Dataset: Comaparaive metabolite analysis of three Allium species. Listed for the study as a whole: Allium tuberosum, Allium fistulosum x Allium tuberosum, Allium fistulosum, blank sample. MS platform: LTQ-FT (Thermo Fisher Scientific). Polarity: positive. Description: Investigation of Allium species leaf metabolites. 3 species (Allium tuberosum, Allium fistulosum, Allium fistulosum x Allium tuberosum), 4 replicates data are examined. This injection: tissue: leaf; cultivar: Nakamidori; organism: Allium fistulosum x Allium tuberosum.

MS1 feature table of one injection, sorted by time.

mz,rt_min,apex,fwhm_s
784.579,47.62,1.6e5,166
782.556,47.64,1.8e5,167
380.033,47.67,2.5e5,18
783.577,47.69,6.6e5,191
602.431,47.77,2.4e5,53
235.181,47.86,8.4e5,25
376.039,47.89,7.8e5,35
235.181,47.91,7.7e5,6
601.427,47.91,5.9e5,51
716.525,47.96,4.3e5,173
376.039,48.01,7.1e5,6
717.529,48.25,1.8e5,178
379.039,48.25,1.2e5,30
235.181,48.30,8.7e5,20
376.039,48.40,7.7e5,12
235.181,48.42,8.4e5,19
380.034,48.49,2.6e5,10
772.479,48.57,1.4e5,12
464.131,48.59,1.4e5,215
235.181,48.66,8.6e5,16
756.557,48.66,8.5e5,167
463.132,48.69,5.5e5,318
380.033,48.69,2.6e5,80
537.151,48.69,2.3e5,576
376.039,48.73,8.0e5,25
235.181,48.73,7.8e5,6
757.561,48.78,3.8e5,162
650.441,48.88,2.1e5,13
379.039,49.00,1.2e5,13
464.131,49.07,1.4e5,97
702.473,49.22,1.6e5,16
660.426,49.24,2.0e5,15
376.039,49.27,7.9e5,28
235.181,49.32,8.5e5,12
236.184,49.49,1.3e5,42
380.034,49.59,2.3e5,12
601.427,49.61,7.8e5,26
599.412,49.66,2.2e5,44
235.181,49.68,8.5e5,12
235.181,49.80,8.9e5,31
376.039,49.80,8.0e5,19
236.184,50.08,1.3e5,30
380.033,50.13,2.6e5,25
235.181,50.15,8.8e5,36
376.039,50.15,7.8e5,19
376.039,50.35,7.8e5,7
380.033,50.35,2.4e5,7
236.184,50.35,1.3e5,18
601.427,50.42,2.0e5,25
235.181,50.52,8.6e5,9
376.039,50.57,8.0e5,15
236.184,50.65,1.2e5,22
235.181,50.77,8.9e5,39
758.572,50.79,1.1e6,93
376.039,50.79,7.9e5,15
380.034,50.79,2.4e5,12
1366.853,50.87,1.5e5,56
1139.660,50.97,2.9e5,343
691.444,51.10,1.7e5,20
726.482,51.10,1.3e5,20
235.181,51.22,9.2e5,5
376.039,51.25,8.4e5,19
619.439,51.28,2.8e5,11
617.423,51.28,1.4e5,24
235.181,51.36,9.8e5,22
380.033,51.36,2.6e5,36
702.217,51.46,2.0e5,266
236.184,51.49,1.4e5,34
235.181,51.67,8.9e5,24
236.184,51.72,1.4e5,38
376.039,51.75,7.9e5,6
554.177,51.75,2.2e5,357
380.033,51.82,2.6e5,52
609.293,51.88,1.4e5,190
609.281,51.93,1.5e6,1729
609.272,51.93,2.6e5,608
376.039,51.96,7.7e5,44
235.181,51.98,9.4e5,21
235.181,52.39,9.6e5,27
380.034,52.51,2.2e5,12
235.181,52.63,8.9e5,5
235.181,52.68,8.0e5,10
615.501,52.71,1.4e5,20
617.423,52.73,1.4e5,13
1215.565,52.79,2.2e5,28
380.033,52.79,1.9e5,26
235.181,52.82,9.0e5,27
607.302,52.94,5.6e5,26
608.317,52.94,1.4e5,28
607.291,52.97,1.3e7,24
608.286,52.97,6.3e5,26
608.308,52.97,4.0e5,26
1213.584,53.00,2.0e6,17
1213.540,53.00,3.7e5,17
841.470,53.04,1.3e5,21
1214.620,53.07,4.6e5,11
235.181,53.16,6.9e5,7
376.039,53.19,4.5e5,15
583.417,53.27,2.8e5,17
380.033,53.27,1.5e5,13
235.181,53.31,7.6e5,11
599.402,53.31,5.6e5,14
599.411,53.34,3.2e6,14
601.427,53.34,2.1e5,11
235.181,53.45,8.6e5,13
378.036,53.45,5.1e5,43
376.039,53.53,6.1e5,21
615.407,53.67,1.8e5,26
600.405,53.70,3.1e5,18
599.411,53.72,5.6e6,15
583.417,53.72,2.1e5,18
235.181,53.77,7.4e5,8
376.039,53.82,6.2e5,16
235.181,53.85,8.7e5,13
617.423,53.85,3.0e5,19
376.039,53.96,6.0e5,10
235.181,53.98,8.0e5,14
380.033,53.98,2.0e5,13
235.181,54.17,8.7e5,6
378.036,54.22,5.7e5,33
1123.686,54.22,5.2e5,80
609.272,54.22,1.8e5,73
282.280,54.24,3.0e5,14
376.039,54.29,7.0e5,26
235.181,54.32,8.7e5,11
1124.689,54.35,3.4e5,75
1139.662,54.35,2.6e5,77
235.181,54.42,8.8e5,9
376.039,54.58,6.4e5,28
380.033,54.58,1.9e5,24
628.198,54.71,3.2e5,101
235.181,54.77,9.2e5,28
235.181,54.85,8.0e5,10
236.184,54.85,1.3e5,38
642.213,54.91,1.7e5,78
758.573,54.96,2.5e5,53
380.032,55.05,3.5e5,7
376.038,55.08,1.1e6,10
540.613,55.08,4.3e5,9
609.262,55.08,2.7e5,9
379.039,55.08,1.7e5,10
376.039,55.10,1.1e6,13
235.181,55.10,8.6e5,12
380.033,55.10,4.8e5,13
810.904,55.10,2.5e5,12
311.995,55.10,1.5e5,9
308.001,55.15,4.4e5,7
308.001,55.27,7.2e5,14
376.039,55.27,2.5e5,6
814.990,55.41,3.6e5,36
812.994,55.46,1.6e5,37
309.999,55.55,1.0e6,9
235.181,55.55,5.7e5,27
309.004,55.55,1.3e5,23
311.996,55.67,1.9e5,6
309.998,55.79,6.2e5,10
235.180,55.84,3.2e5,7
311.996,55.86,2.1e5,10
308.001,55.96,8.8e5,20
309.998,55.98,8.5e5,26
235.181,55.98,4.3e5,33
309.999,56.00,6.3e5,7
308.001,56.32,7.6e5,16
609.272,56.32,5.5e5,14
309.998,56.44,7.3e5,19
235.181,56.51,3.9e5,16
311.995,56.51,2.8e5,25
308.002,56.60,5.7e5,6
308.001,56.73,6.4e5,16
309.998,56.73,6.2e5,4
609.262,56.73,2.1e5,10
311.995,56.73,2.1e5,7
235.181,56.75,3.2e5,6
311.996,56.80,2.0e5,9
309.998,56.87,6.4e5,7
235.181,56.87,2.7e5,9
235.181,56.92,3.6e5,7
